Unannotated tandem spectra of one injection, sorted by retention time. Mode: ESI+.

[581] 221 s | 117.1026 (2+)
       MZ Rel. Int.
-------------------
   72.045       459
   74.097      1000
  100.076       656
  117.103       425

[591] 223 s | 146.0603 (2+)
       MZ Rel. Int.
-------------------
   87.100        31
   89.080        59
   91.055       342
  117.058       100
  118.065      1000
  129.111        31
  146.060       600

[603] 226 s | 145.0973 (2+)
       MZ Rel. Int.
-------------------
   58.030        37
   69.071        34
   70.030        23
   70.066       147
   72.045        45
   86.097       325
   88.076      1000
  114.056        47
  121.966        25
  128.107       211
  145.097       105

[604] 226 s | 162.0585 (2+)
       MZ Rel. Int.
-------------------
   55.019        55
   58.066       665
   58.996       437
   73.011       179
   76.022        96
   86.991       166
   99.027       159
  103.055        44
  105.001       126
  116.053       304
  120.081       281
  145.032      1000
  162.059       653

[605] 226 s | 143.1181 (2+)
       MZ Rel. Int.
-------------------
   55.055       150
   61.041       460
   83.086       186
   96.227        13
  121.787        10
  143.118      1000

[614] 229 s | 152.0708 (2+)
       MZ Rel. Int.
-------------------
   59.050        47
   65.039        85
   80.050        12
   82.066        16
   92.050        56
   93.034        57
  110.060       586
  111.044        42
  124.022        19
  134.060        18
  152.071      1000

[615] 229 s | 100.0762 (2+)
       MZ Rel. Int.
-------------------
   55.055        22
   56.050        64
   57.058        55
   70.066       381
   71.074        87
   72.082       374
   82.066        18
   83.086        44
   83.461        15
   83.478        14
   96.219        14
   96.227        15
  100.076      1000
  107.873        14

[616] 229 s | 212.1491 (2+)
       MZ Rel. Int.
-------------------
   58.066       420
   59.050        66
   72.082       453
   88.076       135
   89.060       523
   90.092       325
  123.011       315
  133.087       336
  168.069       138
  195.123      1000

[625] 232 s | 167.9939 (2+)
       MZ Rel. Int.
-------------------
   65.040        21
   68.050        20
   92.050        27
   95.061       197
  109.011        40
  109.076       108
  112.087        56
  124.022        47
  126.066        29
  135.014       120
  136.022        39
  150.091        21
  150.103        70
  167.994      1000

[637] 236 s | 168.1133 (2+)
       MZ Rel. Int.
-------------------
   57.034        31
   68.050        58
   83.061        41
   95.061      1000
  109.011        20
  109.077        89
  112.087       248
  124.021        22
  126.066        27
  135.014        61
  136.022        21
  150.103       273
  151.097        20
  168.113       833

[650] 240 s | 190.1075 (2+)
       MZ Rel. Int.
-------------------
   55.055        87
   72.082       470
   87.450        27
   89.040        59
   98.061        29
  116.050       191
  116.072        26
  118.087        41
  120.081        32
  144.066        36
  144.102       908
  149.022        48
  162.055      1000
  190.107        79

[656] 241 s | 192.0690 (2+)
       MZ Rel. Int.
-------------------
   56.050       344
   61.011       353
   68.050        32
   77.058        33
   84.222        29
   88.184        29
   92.433        32
   98.061       424
  104.053       714
  133.032       201
  144.066      1000
  146.064       350
  150.059       737
  174.149        66

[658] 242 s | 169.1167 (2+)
       MZ Rel. Int.
-------------------
   57.035        19
   68.050        44
   70.066        16
   83.445        17
   83.550        16
   95.061       548
   96.064       759
  112.087       119
  113.091       192
  151.107       305
  169.117      1000

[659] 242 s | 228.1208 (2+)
       MZ Rel. Int.
-------------------
   54.124         6
   64.414         6
   83.391         7
   83.402         7
   83.477         6
   87.321         7
   87.452         6
   91.606         7
   96.221         8
  140.017        10
  182.027         9
  210.111         9
  215.568         6
  228.121      1000

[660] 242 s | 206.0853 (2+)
       MZ Rel. Int.
-------------------
   56.014        72
   57.071        38
   58.066       197
   59.050        45
   67.055        65
   69.071        38
   74.024        86
   76.076      1000
   85.065        36
   95.050        35
  102.056       236
  103.076        33
  170.118       173
  188.128       407

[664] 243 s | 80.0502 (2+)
       MZ Rel. Int.
-------------------
   53.039        14
   80.050      1000

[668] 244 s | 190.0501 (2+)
       MZ Rel. Int.
-------------------
   72.082       143
   89.039        56
  116.050       151
  118.086        18
  144.045        18
  144.066        24
  144.102       223
  162.055       780
  190.050      1000

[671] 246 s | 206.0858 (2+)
       MZ Rel. Int.
-------------------
   56.014        62
   57.071        32
   58.066       214
   59.050        35
   67.055        76
   69.071        35
   74.024        87
   76.076      1000
   85.066        34
   95.050        36
  102.055       244
  103.076        42
  170.118       168
  188.128       402

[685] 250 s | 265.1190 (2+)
       MZ Rel. Int.
-------------------
   56.051        29
   83.061        51
   84.045       497
   91.055       349
  129.066       158
  130.050      1000
  136.076       134
  147.076       138
  219.113        31
  247.108        56
  248.091        58
  265.118        99

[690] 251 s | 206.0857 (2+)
       MZ Rel. Int.
-------------------
   56.014        41
   57.071        26
   58.066       162
   59.050        26
   67.055        53
   69.071        30
   74.024        78
   76.076      1000
   85.065        31
   95.050        30
  102.055       239
  103.076        33
  170.118       181
  188.128       443

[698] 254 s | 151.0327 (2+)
       MZ Rel. Int.
-------------------
   65.040        13
   80.050        14
   86.359         5
   89.060       137
   92.050        35
   95.061        15
   96.064        17
  109.011       103
  124.022        76
  151.033      1000

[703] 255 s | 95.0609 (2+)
       MZ Rel. Int.
-------------------
   68.050       166
   73.058        17
   76.267        20
   76.271        17
   76.352        19
   76.357        17
   79.729        17
   83.358        21
   83.372        18
   83.393        22
   87.304        20
   95.061      1000
  100.882        18
  107.877        18

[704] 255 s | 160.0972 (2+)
       MZ Rel. Int.
-------------------
   55.055        85
   72.082      1000
   79.712        22
   86.356        21
  101.080        66
  114.038        52
  114.092       493
  118.087       362
  142.087        48

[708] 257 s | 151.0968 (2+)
       MZ Rel. Int.
-------------------
   65.039        65
   76.840        36
   76.844        34
   80.050        41
   83.829        40
   83.960        38
   89.060      1000
   92.050       191
   95.061       124
   96.064       209
  107.875        42
  109.011       603
  118.053        38
  124.022       454

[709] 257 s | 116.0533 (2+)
       MZ Rel. Int.
-------------------
   59.991       809
   70.066       449
   73.773        27
   73.802        24
   76.974        27
   77.016        28
   77.021        25
   77.066        27
   84.177        24
   84.182        31
   86.359        31
   88.022      1000
   92.385        24
  116.053       156

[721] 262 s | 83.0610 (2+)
       MZ Rel. Int.
-------------------
   71.006       136
   71.032       137
   74.085       135
   74.089       125
   74.129       114
   77.314       205
   77.339       146
   77.343       138
   77.365       127
   80.817       199
   83.061      1000
   88.511       122
   88.517       112
   92.774       154

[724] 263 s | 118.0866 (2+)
       MZ Rel. Int.
-------------------
   55.055       162
   58.066       931
   72.082      1000
   76.077       406
   77.707        62
   81.127        60
   84.934        60
   88.920        57
   90.038       167
   96.222        59
  100.076       469
  101.060        63
  118.087       181
  121.778        60

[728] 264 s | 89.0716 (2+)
       MZ Rel. Int.
-------------------
   72.045      1000
   89.072       150

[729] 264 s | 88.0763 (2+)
       MZ Rel. Int.
-------------------
   59.633         9
   59.991        36
   65.529         9
   70.066       261
   70.163        10
   77.012        10
   80.117        11
   80.141        11
   86.362        10
   88.076      1000
   96.223        15

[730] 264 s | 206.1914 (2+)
       MZ Rel. Int.
-------------------
   56.014        31
   57.071        25
   58.066       137
   67.055        46
   69.071        40
   74.024        77
   76.076      1000
   84.045        24
   85.065        41
   95.050        32
  102.055       238
  103.076        46
  170.118       175
  188.128       434

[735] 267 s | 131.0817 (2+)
       MZ Rel. Int.
-------------------
   70.030        30
   70.066       178
   88.076      1000
  114.056        43
  131.082       108

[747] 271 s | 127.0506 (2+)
       MZ Rel. Int.
-------------------
   54.035        36
   56.050        33
   76.982        11
   76.987         8
   80.440         8
   80.494         8
   82.030        39
   84.045       103
   84.136         9
  109.040        60
  109.077        25
  110.024       259
  121.780         9
  127.050      1000

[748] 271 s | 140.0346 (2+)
       MZ Rel. Int.
-------------------
   73.973        14
   77.196        14
   78.035        59
   80.631        13
   86.358        14
   92.692        13
   94.029        17
   94.066        13
  107.873        13
  122.024        62
  122.060        19
  130.944        18
  140.034      1000
  152.731        20

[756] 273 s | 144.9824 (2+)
       MZ Rel. Int.
-------------------
   62.930       511
  103.956        56
  121.966      1000
  144.983       114

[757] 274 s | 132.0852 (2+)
       MZ Rel. Int.
-------------------
   54.127        24
   58.935        23
   70.066        40
   71.069       163
   77.301        25
   77.312        23
   77.942        29
   86.097       162
   86.361        24
   88.077       342
   89.080      1000
  115.059        31
  132.086       149
  152.699        24

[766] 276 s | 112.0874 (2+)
       MZ Rel. Int.
-------------------
   68.050        69
   83.061        84
   95.061      1000
  112.087       338

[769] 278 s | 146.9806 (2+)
       MZ Rel. Int.
-------------------
   54.128        20
   64.928       518
   76.666        21
   77.944        25
  105.955        21
  107.883        30
  123.965      1000
  146.980       131

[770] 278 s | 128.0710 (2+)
       MZ Rel. Int.
-------------------
   55.055       209
   56.050        38
   70.066        50
   71.074        47
   82.066      1000
  108.081        60
  110.097       144
  128.071       558

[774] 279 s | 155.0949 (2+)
       MZ Rel. Int.
-------------------
   68.050        34
   69.054        44
   84.064        26
   95.061       479
   96.064      1000
  112.087        88
  113.091       200
  137.091       292

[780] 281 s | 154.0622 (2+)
       MZ Rel. Int.
-------------------
   68.050        45
   83.061        29
   95.061      1000
  112.087       212
  136.087       221

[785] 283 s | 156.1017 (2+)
       MZ Rel. Int.
-------------------
   68.050        79
   69.054        19
   95.061       829
   96.058        69
   96.064       493
   97.061       108
   97.068       437
  112.087       163
  113.091        92
  114.095        94
  136.087       154
  138.095       166
  156.103      1000

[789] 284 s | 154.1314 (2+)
       MZ Rel. Int.
-------------------
   68.050        50
   83.061        32
   95.061      1000
  112.087       191
  136.087       187

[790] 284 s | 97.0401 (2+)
       MZ Rel. Int.
-------------------
   69.046       415
   95.025        29
   97.040      1000
  113.035        52

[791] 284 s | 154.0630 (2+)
       MZ Rel. Int.
-------------------
   68.050        46
   83.061        31
   95.061      1000
  112.087       218
  136.087       209

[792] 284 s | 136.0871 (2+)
       MZ Rel. Int.
-------------------
   68.050        82
   95.061      1000
  136.087        50

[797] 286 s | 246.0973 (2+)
       MZ Rel. Int.
-------------------
   53.040        44
   80.050        50
   81.034        46
   84.045       248
   96.045       134
   98.061       103
  108.045       151
  109.028        47
  126.055      1000
  138.055       421
  168.066       800
  186.076        41
  228.087        57
  246.097       124

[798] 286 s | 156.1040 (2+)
       MZ Rel. Int.
-------------------
   68.050        67
   83.061        25
   95.061       875
   96.064       534
   97.061       115
   97.068       471
  112.087       175
  113.071        23
  113.091        98
  114.087        27
  114.095        74
  136.087       180
  138.095       206
  156.103      1000

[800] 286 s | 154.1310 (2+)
       MZ Rel. Int.
-------------------
   68.050        39
   83.061        27
   95.061      1000
  112.087       231
  136.087       252

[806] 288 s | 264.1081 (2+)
       MZ Rel. Int.
-------------------
   70.066        48
   80.050        48
   84.045       271
   96.045       122
   98.061        95
  108.045       137
  125.096        68
  126.055      1000
  138.055       390
  168.066       838
  210.076        61
  228.088       101
  246.097       209
  247.100        68

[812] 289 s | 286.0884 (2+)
       MZ Rel. Int.
-------------------
   77.942         7
   84.353         5
   96.225         5
  107.875         5
  124.037         7
  185.042        19
  208.057         5
  226.070         6
  268.079       193
  286.090      1000
  300.351        23

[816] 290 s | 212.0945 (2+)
       MZ Rel. Int.
-------------------
   58.066        44
   72.081        34
   84.297         6
   88.076        12
   90.092        27
  107.876         5
  123.011        30
  168.069         7
  212.095      1000

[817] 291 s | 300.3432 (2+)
       MZ Rel. Int.
-------------------
   58.935       933
   67.803       775
   71.610       667
   74.054       699
   77.847       652
   77.941       798
   82.318       733
   97.426       785
  100.821       730
  152.648      1000
  152.662       813
  159.055       684
  180.353       772
  216.354       997

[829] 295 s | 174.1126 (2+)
       MZ Rel. Int.
-------------------
   55.055        34
   56.050        27
   70.066        26
   71.074        34
   98.061        24
  108.081        31
  110.097        65
  115.087        83
  128.107      1000
  157.097       174
  174.113       119

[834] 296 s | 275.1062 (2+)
       MZ Rel. Int.
-------------------
   58.996       204
   70.066       404
   74.007        76
   80.051        57
   81.058       116
   87.027        52
   99.014        54
  114.038       944
  116.071       798
  132.048       369
  170.081       145
  202.053        63
  257.096       634
  275.106      1000

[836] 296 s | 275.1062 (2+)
       MZ Rel. Int.
-------------------
   58.996       196
   70.066       386
   74.007        57
   80.050        59
   81.058       146
   87.027        50
   99.014        68
  114.038       955
  116.071       801
  132.048       340
  170.081       138
  202.053        69
  257.096       615
  275.106      1000

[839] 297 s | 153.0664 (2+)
       MZ Rel. Int.
-------------------
   53.040         9
   67.043        11
   70.030         9
   78.035         8
   80.050        21
   84.045         8
   92.050        16
   96.045        17
  108.045        49
  110.060        78
  122.024        15
  126.055        78
  136.040        26
  153.066      1000

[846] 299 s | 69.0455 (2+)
       MZ Rel. Int.
-------------------
   69.046      1000

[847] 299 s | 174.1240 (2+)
       MZ Rel. Int.
-------------------
   55.055        48
   56.050        25
   70.066        23
   71.074        35
   72.082        28
   98.061        45
  108.081        30
  110.097        71
  114.092        24
  115.087       141
  128.107      1000
  157.097       271

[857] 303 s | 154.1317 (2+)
       MZ Rel. Int.
-------------------
   68.050        52
   83.061        35
   95.061      1000
  112.087       194
  136.087       186

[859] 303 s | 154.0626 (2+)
       MZ Rel. Int.
-------------------
   68.050        48
   83.061        32
   95.061      1000
  112.087       194
  136.087       195

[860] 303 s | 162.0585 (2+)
       MZ Rel. Int.
-------------------
   56.050       254
   70.066       150
   73.011       295
   73.933        38
   75.027       213
   77.180        43
   77.185        49
   80.650        38
   88.040        51
   90.038       307
  102.056       163
  116.053       981
  144.048        89
  162.058      1000

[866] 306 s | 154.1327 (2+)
       MZ Rel. Int.
-------------------
   68.050        46
   83.061        31
   95.061      1000
  112.087       205
  136.087       213

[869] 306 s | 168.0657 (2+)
       MZ Rel. Int.
-------------------
   68.050        58
   80.050        74
   81.034        79
   81.046        45
   83.061        99
   95.061       223
   96.045       387
   98.061       268
  108.045       123
  109.029        61
  124.040        54
  126.055      1000
  138.055       498
  168.065       289

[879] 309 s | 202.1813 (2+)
       MZ Rel. Int.
-------------------
   58.066        28
   62.061        57
   76.367        10
   76.450        11
   79.890        10
   83.487        10
   83.540        12
   84.082        37
   85.066        45
   86.097        52
   87.469        10
  102.092       230
  130.774        14
  202.180      1000

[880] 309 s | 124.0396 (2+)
       MZ Rel. Int.
-------------------
   53.039         9
   78.035        54
   80.050       157
   95.061         5
   96.045        74
  124.040      1000

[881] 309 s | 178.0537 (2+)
       MZ Rel. Int.
-------------------
   56.050        59
   58.996       184
   74.061       168
   81.058        23
   86.061        24
   86.991        34
   88.022       209
  105.001        75
  114.038      1000
  115.022        56
  132.048       219
  151.975        26
  160.043       832
  178.053       134

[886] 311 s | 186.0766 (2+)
       MZ Rel. Int.
-------------------
   81.034        83
   84.045       134
   96.045       213
   97.029        80
   98.061       165
  112.076       200
  126.055       443
  127.039        35
  138.055      1000
  140.071       666
  140.107       179
  144.066       391
  168.066       308
  186.076       542

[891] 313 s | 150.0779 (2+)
       MZ Rel. Int.
-------------------
   57.046        16
   76.608         5
   82.041         7
   94.041        47
   94.066         6
   96.056        17
  106.041         5
  108.043        17
  119.035         6
  122.060        21
  123.067        47
  133.051        19
  135.054        15
  150.078      1000

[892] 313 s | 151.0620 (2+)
       MZ Rel. Int.
-------------------
   55.030         8
   79.793         5
   82.041        29
   83.462         5
   87.385         6
   91.659         5
   94.040        57
  110.035       147
  151.062      1000

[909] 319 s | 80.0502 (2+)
       MZ Rel. Int.
-------------------
   53.040        16
   80.050      1000

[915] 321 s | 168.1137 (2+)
       MZ Rel. Int.
-------------------
   67.055        66
   68.050        79
   83.061       365
   86.061        88
   94.066       149
   95.061       488
   96.045       211
   98.061       111
  122.060        77
  126.055       303
  126.066        53
  138.055       319
  150.055      1000
  168.113       784

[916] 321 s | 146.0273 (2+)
       MZ Rel. Int.
-------------------
   58.996       425
   73.989        30
   77.238        47
   77.360        29
   80.705        29
   84.417        32
   86.991       138
   88.429        25
   90.056       156
   96.224        34
  100.022      1000
  105.001       238
  146.027       639
  152.586        25

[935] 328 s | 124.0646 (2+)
       MZ Rel. Int.
-------------------
   53.039        59
   78.035       388
   80.050      1000
   96.045       410

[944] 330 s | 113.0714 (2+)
       MZ Rel. Int.
-------------------
   68.050       130
   70.030       323
   95.061      1000
   96.009       222
  113.071       683

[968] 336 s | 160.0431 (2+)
       MZ Rel. Int.
-------------------
   58.996       100
   68.050        51
   86.061        75
   88.022       143
   91.055        58
   96.081        73
  100.076        52
  114.038       724
  114.092       584
  117.058       141
  118.065      1000
  130.065       198
  132.081       276
  160.043       314

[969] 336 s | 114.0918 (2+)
       MZ Rel. Int.
-------------------
   68.050       156
   69.071        54
   71.002        20
   74.055        21
   77.310        22
   77.314        22
   79.055        76
   81.058        51
   96.064       273
   96.081        73
   97.012        22
   97.065        20
  107.879        21
  114.092      1000

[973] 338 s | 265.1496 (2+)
       MZ Rel. Int.
-------------------
   60.082       240
   79.055       221
   81.071       232
   85.029       760
   91.055       304
   93.071       260
  105.070       204
  141.589       270
  167.604       226
  174.612       345
  187.062       235
  195.636      1000
  300.325       254
  364.248       231

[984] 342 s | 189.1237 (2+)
       MZ Rel. Int.
-------------------
   55.055       104
   72.082      1000
   86.097       346
  118.086        20
  119.069        44
  146.060        22
  147.063       146
  189.124        92

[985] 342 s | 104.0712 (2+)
       MZ Rel. Int.
-------------------
   57.034       275
   58.066       399
   58.931       224
   76.950       210
   84.068       217
   84.095       227
   86.061      1000
   86.354       224
   92.289       216
   92.328       230
   96.219       276
   96.802       231
  104.071       391
  118.949       209

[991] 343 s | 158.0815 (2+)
       MZ Rel. Int.
-------------------
   67.055        26
   70.066       486
   80.050        26
   81.034        66
   81.058       153
   94.066        71
   96.081      1000
   98.061        66
   99.045        48
  112.076       462
  116.071       207
  122.060        77
  140.071       289
  158.081       512

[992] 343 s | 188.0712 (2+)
       MZ Rel. Int.
-------------------
   84.045        53
   91.055       139
   96.081        30
  115.055       149
  117.057        52
  117.070        34
  118.066       455
  142.065        73
  143.073       164
  144.081       202
  146.060      1000
  170.060       113
  170.081       211
  188.071       805

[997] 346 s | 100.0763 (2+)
       MZ Rel. Int.
-------------------
   55.019        77
   55.055        35
   56.050       115
   71.341         6
   72.045         6
   72.082        13
   77.647         7
   77.936         8
   82.066        50
   83.086        25
   86.355         8
   89.126         6
   96.215         6
  100.076      1000

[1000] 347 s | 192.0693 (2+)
       MZ Rel. Int.
-------------------
   56.050       118
   58.934        39
   73.011       145
   74.061       127
   82.066        33
   88.022       469
  100.076        33
  112.076       201
  128.053       227
  133.031        32
  134.027       188
  146.064      1000
  174.059       551
  192.069       598

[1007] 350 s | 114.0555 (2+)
       MZ Rel. Int.
-------------------
   54.123        11
   58.996        19
   68.050       339
   69.071        48
   71.033        20
   77.938        12
   79.055        56
   81.058        36
   86.097        11
   96.064        85
   96.081        64
   97.012        39
  114.055      1000
  131.659        11

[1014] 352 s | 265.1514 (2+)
       MZ Rel. Int.
-------------------
   60.082       250
   79.055       202
   85.029       874
   91.055       356
   93.070       236
  127.041       189
  167.605       212
  174.613       366
  186.059       231
  187.062       786
  195.636      1000
  229.072       448
  247.083       439
  247.136       318

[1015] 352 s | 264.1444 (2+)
       MZ Rel. Int.
-------------------
  126.037       422
  155.040       272
  157.055        84
  170.064        87
  184.043       105
  186.058      1000
  200.074        76
  200.129       155
  216.069        92
  218.139        83
  228.069       370
  228.123       167
  246.079       467
  246.133       403

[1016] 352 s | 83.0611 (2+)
       MZ Rel. Int.
-------------------
   54.125       104
   70.116        96
   73.211        85
   76.213        86
   76.242        93
   76.267       106
   79.635       114
   79.697       103
   79.752       102
   83.061      1000
   87.317        87
   91.272       108
   91.488       119
   96.226        95

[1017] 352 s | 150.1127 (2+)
       MZ Rel. Int.
-------------------
   70.066       165
   84.081         9
   88.076       112
   94.066         6
  106.087        12
  114.092        45
  132.102       285
  133.051         9
  150.113      1000

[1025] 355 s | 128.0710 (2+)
       MZ Rel. Int.
-------------------
   55.055       179
   82.066      1000
   86.061        30
  100.076        24
  128.071       624

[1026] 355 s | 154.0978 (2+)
       MZ Rel. Int.
-------------------
   68.050        41
   70.029        36
   83.061        29
   95.061      1000
  108.045        70
  112.087       226
  113.035       218
  136.039        67
  136.087       234
  154.098       569

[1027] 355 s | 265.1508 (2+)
       MZ Rel. Int.
-------------------
   60.082       325
   79.055       335
   85.029      1000
   91.055       374
   93.071       258
  162.112       254
  167.605       245
  174.613       333
  186.059       263
  187.062       797
  195.636       951
  229.072       420
  247.084       528
  247.138       451

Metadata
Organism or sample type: Homo sapiens
Acquired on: Thermo Q Exactive HF hybrid Orbitrap
Time: infancy
Material: feces
Clinical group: peanut allergic
This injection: chromatography: HILIC; SeQuant ZIC-pHILIC (150 x 2.1 mm,5um); allergic infant: Allergic infant
Study: Stool global metabolite levels in peanut allergy (Part 2)
